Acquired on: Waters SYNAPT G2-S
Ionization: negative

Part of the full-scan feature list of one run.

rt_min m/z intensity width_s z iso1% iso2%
4.88 413.142 9.2e4 12 1 17 -
4.88 481.130 9.5e3 12 1 19 -
4.88 444.072 5.3e3 25 - - -
4.88 445.078 4.9e3 28 - - -
4.88 383.170 4.5e3 15 - - -
4.88 429.111 4.1e3 12 - - -
4.88 549.118 3.6e3 25 - - -
4.88 490.077 3.1e3 28 - - -
4.88 403.113 3.0e3 23 - - -
4.88 393.238 2.3e3 12 - - -
4.88 475.113 2.1e3 23 - - -
4.88 389.145 1.7e3 20 - - -
4.96 437.090 3.3e5 13 - - -
5.10 361.150 1.5e5 16 1 14 -
5.10 513.233 2.3e4 13 1 26 -
5.10 429.137 1.7e4 16 - - -
5.10 425.181 7.0e3 13 1 21 -
5.10 229.017 3.9e3 13 - - -
5.10 185.118 2.5e3 21 - - -
5.10 219.064 2.0e3 28 - - -
5.15 345.155 7.0e4 16 1 16 -
5.15 549.160 1.8e4 16 - - -
5.15 505.191 1.6e4 25 - - -
5.15 243.124 5.8e3 25 - - -
5.15 265.106 3.2e3 16 - - -
5.15 423.074 3.2e3 16 1 23 -
5.15 547.145 1.7e3 23 - - -
5.15 224.129 1.6e3 16 - - -
5.23 533.165 1.6e4 16 1 29 -
5.23 563.139 1.0e4 12 1 31 -
5.23 387.201 4.7e3 23 - - -
5.23 263.129 3.8e3 20 - - -
5.29 477.103 3.6e4 16 1 25 4
5.29 583.111 2.4e4 16 - - -
5.29 499.085 1.2e4 12 1 23 -
5.29 174.956 4.0e3 96 - - -
5.29 145.931 2.8e3 303 - - -
5.29 567.072 2.4e3 23 - - -
5.29 271.154 2.0e3 12 - - -
5.29 297.137 1.9e3 15 - - -
5.35 385.186 8.8e3 15 1 25 -
5.35 387.165 4.8e3 15 1 18 -
5.35 453.086 2.9e3 12 - - -
5.35 112.986 2.2e3 81 - - -
5.35 239.903 1.7e3 88 - - -
5.43 437.053 7.8e3 12 1 22 -
5.43 273.170 3.4e3 28 - - -
5.48 383.170 1.5e4 16 1 21 -
5.48 221.080 4.7e3 16 1 12 -
5.48 405.176 4.6e3 13 - - -
5.48 199.098 3.6e3 16 - - -
5.48 451.158 3.5e3 23 1 25 -
5.48 155.108 2.8e3 23 - - -
5.56 597.091 3.5e4 13 1 23 10
5.62 439.160 8.9e4 16 1 19 -
5.62 461.142 2.2e4 20 - - -
5.62 377.181 1.3e4 12 - - -
5.62 619.073 1.0e4 16 - - -
5.62 339.108 4.5e3 20 - - -
5.62 399.163 3.6e3 12 - - -
5.62 421.059 2.1e3 13 1 23 -
5.62 475.218 1.7e3 16 - - -
5.62 449.202 1.6e3 16 - - -
5.62 245.139 1.5e3 20 - - -
5.70 272.096 4.3e4 15 - - -
5.70 563.140 4.2e3 20 - - -
5.70 400.143 3.8e3 32 - - -
5.76 365.196 8.7e3 25 - - -
5.82 347.170 2.3e4 20 - - -
5.82 437.054 1.1e4 12 1 26 -
5.82 383.170 9.1e3 15 1 21 -
5.82 445.206 6.7e3 28 - - -
5.82 415.158 3.2e3 12 - - -
5.82 357.098 2.1e3 20 - - -
5.82 519.170 2.0e3 25 - - -
5.90 367.212 3.7e3 20 - - -
5.90 547.144 3.3e3 17 - - -
5.90 431.225 2.7e3 17 - - -
5.95 199.097 2.2e4 17 - - -
5.95 477.233 1.9e4 24 1 20 -
5.95 453.085 9.5e3 17 - - -
5.95 385.186 8.5e3 20 1 24 -
5.95 499.215 4.1e3 28 - - -
5.95 533.128 2.8e3 20 - - -
5.95 259.009 2.8e3 35 2 28 -
5.95 271.154 2.3e3 17 - - -
5.95 543.242 2.0e3 40 - - -
5.95 409.148 1.9e3 25 - - -
5.95 423.074 1.8e3 20 - - -
5.95 185.118 1.7e3 32 - - -
5.95 285.170 1.6e3 28 - - -
5.95 383.206 1.4e3 25 - - -
6.03 541.264 2.8e5 17 1 24 -
6.03 183.102 3.0e4 17 - - -
6.03 609.251 2.3e4 29 - - -
6.03 531.279 1.3e4 17 1 27 -
6.03 439.159 5.1e3 17 - - -
6.03 401.144 4.3e3 21 - - -
6.03 407.191 3.7e3 17 - - -
6.03 449.202 2.0e3 24 - - -
6.03 255.160 1.6e3 17 - - -
6.03 446.208 1.5e3 17 - - -
6.09 453.175 1.5e5 12 1 21 -
6.09 383.152 1.4e5 12 - - -
6.09 527.248 2.4e4 17 1 25 -
6.09 451.069 2.1e4 12 1 25 -
6.09 503.190 1.6e4 17 - - -
6.09 345.154 1.3e4 17 1 14 -
6.09 549.159 8.9e3 25 - - -
6.09 201.113 8.7e3 17 - - -
6.09 373.092 8.1e3 25 - - -
6.09 385.149 6.8e3 17 - - -
6.09 475.217 3.5e3 17 1 26 -
6.09 548.305 2.3e3 29 - - -
6.17 354.101 3.8e4 12 - - -
6.17 429.211 1.3e4 37 1 24 -
6.17 431.191 1.3e4 32 1 22 -
6.17 537.232 1.2e4 20 - - -
6.17 387.201 9.2e3 12 1 20 -
6.17 427.196 8.3e3 53 1 20 -
6.17 377.181 2.8e3 12 - - -
6.17 497.198 2.0e3 24 - - -
6.17 545.259 1.9e3 35 1 40 -
6.17 495.182 1.8e3 29 - - -
6.17 447.222 1.6e3 24 - - -
6.17 533.161 1.4e3 24 - - -
6.23 357.100 1.4e5 17 - - -
6.23 462.175 3.7e4 24 - - -
6.23 431.227 1.0e4 17 1 24 -
6.23 266.017 6.2e3 29 2 23 -
6.23 437.090 5.6e3 24 - - -
6.23 269.139 3.8e3 17 - - -
6.23 246.074 3.4e3 25 2 30 -
6.23 131.035 3.1e3 17 - - -
6.23 577.225 3.1e3 29 - - -
6.23 417.175 2.4e3 20 - - -
6.23 547.273 2.1e3 25 - - -
6.23 389.217 1.7e3 12 - - -
6.23 223.096 1.7e3 32 - - -
6.29 517.133 1.3e6 15 - - -
6.29 539.115 1.4e5 15 - - -
6.29 433.206 1.3e5 12 1 20 -
6.29 525.268 1.5e4 15 - - -
6.29 457.242 2.5e3 29 - - -
6.29 405.175 2.4e3 29 - - -
6.37 539.248 2.2e5 20 - - -
6.37 387.165 7.9e4 13 - - -
6.37 453.175 4.1e4 17 - - -
6.37 341.123 3.3e4 13 1 16 -
6.37 479.227 3.0e4 17 - - -
6.37 352.085 2.6e4 13 - - -
6.37 503.248 2.3e4 17 - - -
6.37 455.188 1.4e4 12 1 21 -
6.37 531.149 8.1e3 17 1 22 -
6.37 455.152 5.4e3 15 - - -
6.37 525.231 4.4e3 17 - - -
6.37 273.170 4.2e3 29 - - -
6.37 425.180 4.2e3 24 1 28 -
6.37 271.154 3.9e3 17 - - -
6.37 521.163 3.8e3 33 - - -
6.37 547.214 2.5e3 24 1 43 -
6.37 369.227 2.0e3 41 - - -
6.43 481.242 4.8e4 17 - - -
6.43 464.301 1.6e4 24 1 30 -
6.43 113.024 1.5e4 25 1 7 -
6.43 213.113 1.4e4 29 - - -
6.43 409.110 9.6e3 13 - - -
6.43 477.232 9.5e3 17 - - -
6.43 481.206 8.3e3 20 - - -
6.43 165.092 5.5e3 17 - - -
6.43 459.221 5.2e3 44 - - -
6.43 549.230 5.1e3 17 - - -
6.43 363.180 5.0e3 22 - - -
6.43 299.185 4.9e3 17 - - -
6.43 235.095 4.1e3 22 - - -
6.43 193.035 4.1e3 17 - - -
6.43 523.253 3.9e3 25 - - -
6.43 467.064 3.9e3 12 - - -
6.43 462.285 3.2e3 17 - - -
6.43 257.176 3.1e3 22 - - -
6.43 162.023 2.5e3 34 - - -
6.43 319.139 2.4e3 37 - - -
6.43 359.170 2.4e3 20 - - -
6.51 533.128 1.5e5 17 - - -
6.51 175.024 2.4e4 37 1 6 -
6.51 411.126 2.1e4 17 1 16 5
6.51 385.167 1.6e4 25 - - -
6.51 265.144 1.1e4 32 - - -
6.51 515.284 9.0e3 17 - - -
6.51 471.222 6.4e3 22 1 32 -
6.51 403.196 2.7e3 25 1 26 -
6.51 501.232 2.3e3 34 - - -
6.51 325.128 2.0e3 17 - - -
6.51 331.139 1.8e3 20 - - -
6.51 555.243 1.6e3 24 - - -
6.51 479.114 1.6e3 17 - - -
6.51 474.176 1.5e3 37 - - -
6.51 463.253 1.5e3 29 - - -
6.51 211.133 1.5e3 49 - - -
6.51 297.170 1.5e3 41 - - -
6.57 343.139 4.6e5 20 1 14 2
6.57 369.173 1.1e5 17 - - -
6.57 411.201 5.1e4 17 1 22 -
6.57 505.264 4.3e4 17 1 26 5
6.57 527.211 4.2e4 17 - - -
6.57 443.192 2.1e4 17 - - -
6.57 525.268 1.9e4 16 - - -
6.57 429.175 1.7e4 12 1 19 -
6.57 389.180 1.6e4 20 1 19 -
6.57 387.108 1.5e4 17 - - -
6.57 425.144 9.0e3 20 - - -
6.57 709.266 8.5e3 17 - - -
6.57 687.284 7.6e3 13 - - -
6.57 281.175 5.5e3 13 - - -
6.57 302.142 5.3e3 20 - - -
6.57 528.255 4.8e3 25 - - -
6.57 371.170 4.6e3 13 - - -
6.57 479.189 2.9e3 32 - - -
6.57 488.061 2.7e3 17 - - -
6.57 314.142 2.1e3 29 - - -
6.57 373.186 1.9e3 17 - - -
6.57 365.195 1.5e3 44 - - -
6.65 367.211 8.0e4 12 - - -
6.65 415.196 2.1e4 32 1 23 -
6.65 545.128 1.1e4 16 1 30 -
6.65 467.190 7.8e3 37 - - -
6.65 525.231 5.0e3 16 - - -
6.65 343.212 3.2e3 20 - - -
6.65 401.180 2.5e3 20 - - -
6.65 485.237 2.4e3 53 - - -
6.65 311.091 2.4e3 12 - - -
6.71 547.143 1.2e5 16 - - -
6.71 329.159 7.8e4 12 1 15 -
6.71 526.244 2.6e4 20 - - -
6.71 487.253 6.4e3 17 - - -
6.71 413.179 3.4e3 37 1 29 -
6.71 507.221 2.9e3 25 - - -
6.71 441.175 2.8e3 20 - - -
6.71 437.178 2.8e3 37 1 31 -
6.71 387.201 2.5e3 25 - - -
6.71 395.169 2.0e3 17 - - -
6.71 581.295 1.7e3 34 - - -
6.71 671.398 1.6e3 17 - - -
6.77 279.126 1.4e5 20 - - -
6.77 515.284 7.7e4 15 1 25 -
6.77 435.222 3.6e4 24 1 21 1
6.77 583.309 2.0e4 12 - - -
6.77 225.112 1.6e4 15 - - -
6.77 349.201 1.2e4 15 - - -
6.77 353.232 7.9e3 15 - - -
6.77 351.216 6.8e3 20 1 19 -
6.77 457.205 5.9e3 15 1 26 -
6.77 281.123 5.4e3 32 - - -
6.77 476.284 4.6e3 17 - - -
6.77 227.128 4.0e3 20 - - -
6.77 409.184 2.8e3 20 - - -
6.77 225.060 2.5e3 20 - - -
6.77 271.153 2.4e3 20 - - -
6.77 351.163 2.3e3 61 1 29 -
6.77 267.160 2.0e3 41 - - -
6.85 511.216 2.4e4 17 - - -
6.85 407.278 2.4e4 29 - - -
6.85 224.061 1.7e4 24 2 28 -
6.85 565.298 4.7e3 17 - - -
6.85 532.310 4.5e3 20 - - -
6.85 367.138 2.8e3 17 - - -
6.85 333.154 2.7e3 13 - - -
6.85 488.284 2.0e3 17 - - -
6.85 453.284 1.9e3 17 - - -
6.85 237.112 1.9e3 32 - - -
6.85 485.202 1.8e3 17 - - -
6.85 579.239 1.6e3 46 - - -
6.85 232.058 1.6e3 25 - - -
6.91 437.053 1.3e6 12 - - -
6.91 451.069 7.6e5 17 1 18 -
6.91 495.222 2.0e5 17 - - -
6.91 331.175 1.5e5 17 - - -
6.91 497.274 9.6e4 17 1 25 5
6.91 511.252 2.6e4 20 1 30 -
6.91 446.290 8.2e3 20 - - -
6.91 565.261 6.9e3 17 - - -
6.91 567.315 6.9e3 13 1 32 12
6.91 525.231 3.9e3 13 - - -
6.91 371.112 2.6e3 13 - - -
6.91 280.621 2.1e3 65 - - -
6.91 415.231 2.1e3 20 - - -
6.91 625.351 1.5e3 37 - - -
6.99 367.158 2.5e5 13 - - -
6.99 513.268 1.1e5 17 1 26 -
6.99 509.237 5.6e4 17 1 27 -
6.99 441.211 2.2e4 17 1 21 -
6.99 369.155 1.8e4 20 - - -
6.99 429.175 1.4e4 12 - - -
6.99 624.337 1.2e4 20 - - -
6.99 345.154 1.1e4 17 1 20 -
6.99 463.233 8.5e3 20 1 27 -
6.99 443.226 8.3e3 17 - - -
6.99 389.181 8.3e3 17 - - -
6.99 229.144 7.7e3 13 - - -
6.99 464.300 5.3e3 32 - - -
6.99 283.191 4.8e3 22 - - -
6.99 577.224 3.9e3 32 - - -
6.99 391.195 3.3e3 42 - - -
6.99 413.142 2.3e3 17 - - -
6.99 251.128 2.3e3 13 - - -
6.99 421.226 1.8e3 32 - - -
6.99 401.216 1.5e3 29 - - -
7.05 528.261 6.9e4 13 1 26 -
7.05 417.212 3.8e4 17 1 19 -
7.05 461.237 2.2e4 13 - - -
7.05 495.258 8.6e3 17 - - -
7.05 439.194 6.1e3 17 1 28 -
7.05 627.373 4.0e3 17 1 41 -
7.05 483.220 3.6e3 17 - - -
7.05 343.175 3.4e3 17 - - -
7.05 353.232 3.3e3 25 - - -
7.05 347.185 1.5e3 37 - - -
7.05 488.256 1.5e3 41 - - -
7.13 465.249 2.5e5 15 - - -
7.13 413.217 1.0e5 15 1 19 -
7.13 539.249 9.2e4 12 - - -
7.13 533.236 2.0e4 15 - - -
7.13 378.101 8.4e3 17 - - -
7.13 455.228 6.0e3 15 1 25 -
7.13 382.132 5.0e3 37 - - -
7.13 238.077 3.8e3 29 2 26 -
7.13 491.321 3.7e3 15 1 30 -
7.13 607.347 3.1e3 32 - - -
7.13 480.223 2.5e3 17 - - -
7.13 482.208 2.1e3 20 - - -
7.13 385.150 1.5e3 20 - - -
7.13 225.069 1.5e3 62 - - -
7.19 369.174 1.1e6 17 1 17 6
7.19 437.161 3.5e4 25 - - -
7.19 509.274 7.0e3 29 - - -
7.19 655.405 4.0e3 12 1 30 -
7.19 439.159 3.8e3 12 - - -
7.25 441.249 1.5e4 32 - - -
7.25 449.310 1.4e4 32 - - -
7.25 468.224 6.6e3 24 - - -
7.25 460.291 5.0e3 12 1 33 -
7.25 185.119 4.1e3 28 - - -
7.25 512.256 3.7e3 15 - - -
7.25 350.205 3.2e3 29 - - -
7.25 347.170 2.9e3 12 - - -
7.25 345.192 2.1e3 25 1 18 -
7.25 517.300 2.0e3 15 - - -
7.25 491.230 1.6e3 20 - - -
7.33 446.290 7.9e4 25 - - -
7.33 493.243 4.6e4 20 - - -
7.33 567.316 2.8e4 13 - - -
7.33 514.274 9.7e3 28 1 43 -
7.33 611.379 5.5e3 37 - - -
7.33 393.191 4.5e3 20 - - -
7.33 499.290 4.1e3 20 1 28 -
7.33 419.228 4.0e3 29 1 28 -
7.33 523.254 3.7e3 28 - - -
7.33 608.350 1.8e3 32 - - -
7.33 357.191 1.7e3 28 - - -
7.33 333.192 1.6e3 15 - - -
7.39 489.269 3.4e4 13 1 27 7
7.39 255.159 6.8e3 21 - - -
7.39 327.163 3.2e3 13 - - -
7.47 413.217 8.8e4 17 1 21 3
7.47 407.279 4.4e4 32 - - -
7.47 471.241 1.4e4 28 - - -
7.47 513.270 1.2e4 13 - - -
7.47 481.205 8.6e3 17 - - -
7.47 445.243 4.0e3 17 1 22 -
7.47 384.147 3.3e3 12 - - -
7.47 471.259 3.1e3 20 1 23 -
7.47 359.171 2.7e3 28 - - -
7.47 243.160 2.4e3 20 - - -
7.47 281.175 1.7e3 20 - - -
7.47 335.186 1.6e3 17 - - -
7.47 359.207 1.6e3 28 - - -
7.47 461.275 1.5e3 17 - - -
7.52 495.259 2.8e5 17 1 24 -
7.52 395.207 1.7e5 17 1 20 -
7.52 463.194 1.6e4 17 1 21 4
7.52 411.201 6.8e3 17 1 31 -
7.52 227.128 2.6e3 17 - - -
7.52 531.181 2.0e3 17 - - -
7.52 489.214 1.9e3 17 - - -
7.60 253.144 1.1e5 15 - - -
7.60 361.222 2.7e3 20 1 28 -
7.60 447.259 1.5e3 33 - - -
7.66 293.178 6.2e3 25 1 17 -
7.66 325.184 5.2e3 61 1 23 18
7.66 467.264 5.1e3 20 - - -
7.66 397.186 2.9e3 20 - - -
7.72 223.134 4.5e4 23 - - -
7.72 481.280 1.5e4 15 - - -
7.72 373.186 3.8e3 17 - - -
7.72 257.176 2.0e3 15 - - -
7.80 333.207 6.4e3 25 - - -
7.86 288.619 3.0e3 45 2 28 -
7.86 399.201 1.8e3 16 - - -
7.94 397.223 1.5e4 21 1 21 5
7.94 385.222 5.7e3 16 - - -
